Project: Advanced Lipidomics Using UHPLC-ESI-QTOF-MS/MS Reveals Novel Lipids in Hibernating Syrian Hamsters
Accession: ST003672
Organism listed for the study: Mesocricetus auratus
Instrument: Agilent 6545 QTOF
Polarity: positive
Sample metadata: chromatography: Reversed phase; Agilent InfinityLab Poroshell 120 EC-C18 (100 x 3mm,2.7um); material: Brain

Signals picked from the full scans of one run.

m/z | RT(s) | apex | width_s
130.086 | 6 | 4.1e2 | 7
157.170 | 6 | 4.7e2 | 5
100.076 | 8 | 4.0e2 | 9
221.117 | 8 | 4.4e2 | 5
286.231 | 9 | 3.7e2 | 3
135.044 | 10 | 4.0e2 | 3
148.953 | 12 | 4.6e2 | 15
300.201 | 12 | 4.4e2 | 15
476.306 | 14 | 4.6e2 | 17
230.956 | 15 | 4.7e2 | 4
135.044 | 16 | 4.2e2 | 1
130.086 | 16 | 3.8e2 | 5
176.139 | 17 | 4.8e2 | 9
252.124 | 19 | 3.9e2 | 4
483.409 | 19 | 3.9e2 | 3
600.467 | 19 | 4.1e2 | 18
100.076 | 20 | 3.8e2 | 6
208.133 | 21 | 3.8e2 | 5
101.107 | 21 | 4.7e2 | 8
403.361 | 21 | 3.9e2 | 4
461.286 | 22 | 3.9e2 | 21
176.138 | 23 | 4.1e2 | 3
182.165 | 23 | 3.8e2 | 5
126.111 | 24 | 5.3e2 | 15
558.422 | 24 | 4.6e2 | 17
157.170 | 25 | 4.3e2 | 10
258.181 | 26 | 4.4e2 | 19
149.023 | 26 | 5.5e2 | 22
380.336 | 28 | 3.8e2 | 18
100.075 | 29 | 5.1e2 | 4
188.968 | 29 | 4.6e2 | 28
124.112 | 30 | 4.7e2 | 23
279.093 | 30 | 4.6e2 | 4
300.202 | 30 | 4.1e2 | 13
148.954 | 30 | 4.0e2 | 6
135.044 | 31 | 3.9e2 | 5
138.127 | 32 | 4.4e2 | 10
496.420 | 33 | 4.4e2 | 18
658.510 | 34 | 4.1e2 | 4
400.290 | 34 | 4.2e2 | 3
176.139 | 35 | 5.7e2 | 15
101.107 | 35 | 4.4e2 | 3
250.144 | 35 | 4.2e2 | 11
600.468 | 35 | 4.1e2 | 5
184.170 | 37 | 4.6e2 | 22
439.381 | 38 | 3.9e2 | 3
505.384 | 38 | 3.9e2 | 19
851.759 | 38 | 4.2e2 | 2
343.295 | 39 | 4.7e2 | 6
395.305 | 39 | 1.1e3 | 1
409.321 | 39 | 8.3e2 | 1
443.305 | 39 | 7.6e2 | 3
851.425 | 39 | 4.4e2 | 1
387.177 | 43 | 1.5e3 | 7
241.082 | 43 | 1.3e3 | 4
389.194 | 43 | 9.3e2 | 15
481.254 | 43 | 8.3e2 | 8
100.075 | 43 | 6.8e2 | 11
140.069 | 44 | 1.1e3 | 6
344.229 | 45 | 1.8e3 | 10
371.110 | 45 | 1.5e3 | 4
455.207 | 45 | 1.3e3 | 11
152.022 | 45 | 1.1e3 | 6
327.201 | 45 | 7.1e2 | 11
120.102 | 47 | 8.2e2 | 10
300.202 | 47 | 7.0e2 | 31
298.994 | 47 | 5.9e2 | 8
160.902 | 47 | 5.6e2 | 13
250.145 | 48 | 1.7e3 | 6
166.086 | 48 | 1.3e3 | 6
192.124 | 48 | 8.4e2 | 10
461.157 | 48 | 7.4e2 | 6
101.060 | 48 | 5.8e2 | 7
202.144 | 48 | 5.7e2 | 10
325.109 | 48 | 4.2e2 | 8
479.167 | 48 | 3.8e2 | 7
230.175 | 50 | 1.6e3 | 6
309.156 | 50 | 1.6e3 | 7
423.178 | 50 | 1.2e3 | 7
178.108 | 50 | 1.2e3 | 14
367.211 | 50 | 1.2e3 | 7
421.162 | 50 | 1.2e3 | 8
279.146 | 50 | 8.8e2 | 7
445.163 | 50 | 8.6e2 | 6
447.178 | 50 | 7.7e2 | 8
429.169 | 50 | 6.7e2 | 6
383.184 | 50 | 6.3e2 | 11
373.198 | 50 | 6.1e2 | 8
221.117 | 50 | 5.7e2 | 32
277.176 | 50 | 5.4e2 | 17
431.185 | 50 | 5.3e2 | 7
335.182 | 50 | 5.0e2 | 6
149.099 | 50 | 4.8e2 | 13
208.133 | 50 | 4.2e2 | 14
407.184 | 51 | 1.6e3 | 8
405.167 | 51 | 1.4e3 | 7
222.029 | 51 | 1.1e3 | 7
443.274 | 51 | 8.8e2 | 10
319.186 | 51 | 7.6e2 | 6
550.276 | 51 | 7.3e2 | 10
439.175 | 51 | 7.1e2 | 6
441.260 | 51 | 6.6e2 | 6
479.204 | 51 | 6.0e2 | 8
465.260 | 51 | 5.7e2 | 10
453.296 | 51 | 5.0e2 | 17
329.173 | 51 | 4.3e2 | 6
151.112 | 51 | 4.1e2 | 15
501.317 | 51 | 4.0e2 | 13
244.191 | 52 | 1.8e3 | 6
259.166 | 52 | 1.7e3 | 4
156.138 | 52 | 1.7e3 | 342
353.229 | 52 | 1.6e3 | 14
427.280 | 52 | 1.5e3 | 11
316.212 | 52 | 1.2e3 | 7
389.170 | 52 | 1.0e3 | 10
144.102 | 52 | 9.8e2 | 19
453.189 | 52 | 9.6e2 | 6
369.132 | 52 | 8.4e2 | 8
570.339 | 52 | 8.4e2 | 8
437.194 | 52 | 8.3e2 | 10
439.208 | 52 | 7.0e2 | 6
389.264 | 52 | 6.8e2 | 14
548.262 | 52 | 6.5e2 | 7
449.268 | 52 | 5.9e2 | 8
451.280 | 52 | 5.9e2 | 11
566.270 | 52 | 5.6e2 | 8
301.217 | 52 | 5.2e2 | 23
445.294 | 52 | 5.2e2 | 15
387.251 | 52 | 4.9e2 | 13
608.294 | 52 | 4.9e2 | 8
377.229 | 52 | 4.8e2 | 6
469.291 | 52 | 4.4e2 | 8
479.276 | 52 | 4.4e2 | 10
497.286 | 52 | 4.3e2 | 7
467.275 | 52 | 4.1e2 | 7
411.285 | 54 | 1.5e3 | 11
315.193 | 54 | 1.4e3 | 7
317.211 | 54 | 1.4e3 | 13
273.182 | 54 | 1.3e3 | 7
228.195 | 54 | 1.1e3 | 6
385.268 | 54 | 1.0e3 | 14
100.112 | 54 | 9.6e2 | 8
528.292 | 54 | 8.6e2 | 8
287.206 | 54 | 8.4e2 | 15
384.295 | 54 | 7.1e2 | 6
121.102 | 54 | 5.4e2 | 21
355.184 | 54 | 5.4e2 | 7
552.330 | 54 | 5.0e2 | 17
403.153 | 54 | 4.7e2 | 10
485.285 | 54 | 4.6e2 | 10
435.179 | 54 | 4.6e2 | 11
425.264 | 55 | 1.8e3 | 13
381.262 | 55 | 1.7e3 | 4
335.220 | 55 | 1.6e3 | 14
369.203 | 55 | 1.6e3 | 14
391.249 | 55 | 1.5e3 | 8
393.274 | 55 | 1.4e3 | 10
442.338 | 55 | 1.1e3 | 18
407.252 | 55 | 1.1e3 | 8
206.055 | 55 | 9.4e2 | 15
459.305 | 55 | 7.5e2 | 17
385.199 | 55 | 7.1e2 | 11
341.208 | 55 | 7.1e2 | 10
423.214 | 55 | 6.0e2 | 7
357.204 | 55 | 4.9e2 | 11
364.269 | 55 | 4.8e2 | 13
365.173 | 55 | 4.3e2 | 13
419.184 | 55 | 4.2e2 | 7
416.267 | 55 | 3.8e2 | 6
409.269 | 57 | 1.7e3 | 10
403.280 | 57 | 1.6e3 | 13
441.296 | 57 | 1.5e3 | 7
457.291 | 57 | 1.3e3 | 8
370.260 | 57 | 1.1e3 | 7
401.264 | 57 | 9.8e2 | 13
365.231 | 57 | 9.3e2 | 14
421.199 | 57 | 8.3e2 | 8
550.313 | 57 | 7.8e2 | 11
473.286 | 57 | 7.0e2 | 8
161.129 | 57 | 6.9e2 | 11
405.227 | 57 | 5.0e2 | 13
379.211 | 57 | 4.5e2 | 17
437.264 | 57 | 4.5e2 | 7
349.237 | 57 | 4.2e2 | 15
499.300 | 57 | 4.1e2 | 11
125.000 | 57 | 4.0e2 | 6
439.280 | 58 | 1.3e3 | 8
333.205 | 58 | 1.3e3 | 17
399.213 | 58 | 9.8e2 | 13
130.097 | 58 | 8.2e2 | 8
510.318 | 58 | 8.1e2 | 10
254.185 | 58 | 8.0e2 | 7
508.266 | 58 | 7.9e2 | 13
381.228 | 58 | 6.9e2 | 14
433.283 | 58 | 6.3e2 | 12
483.307 | 58 | 5.8e2 | 18
510.283 | 58 | 5.4e2 | 13
638.365 | 58 | 5.1e2 | 6
533.395 | 58 | 5.1e2 | 8
568.325 | 58 | 4.9e2 | 11
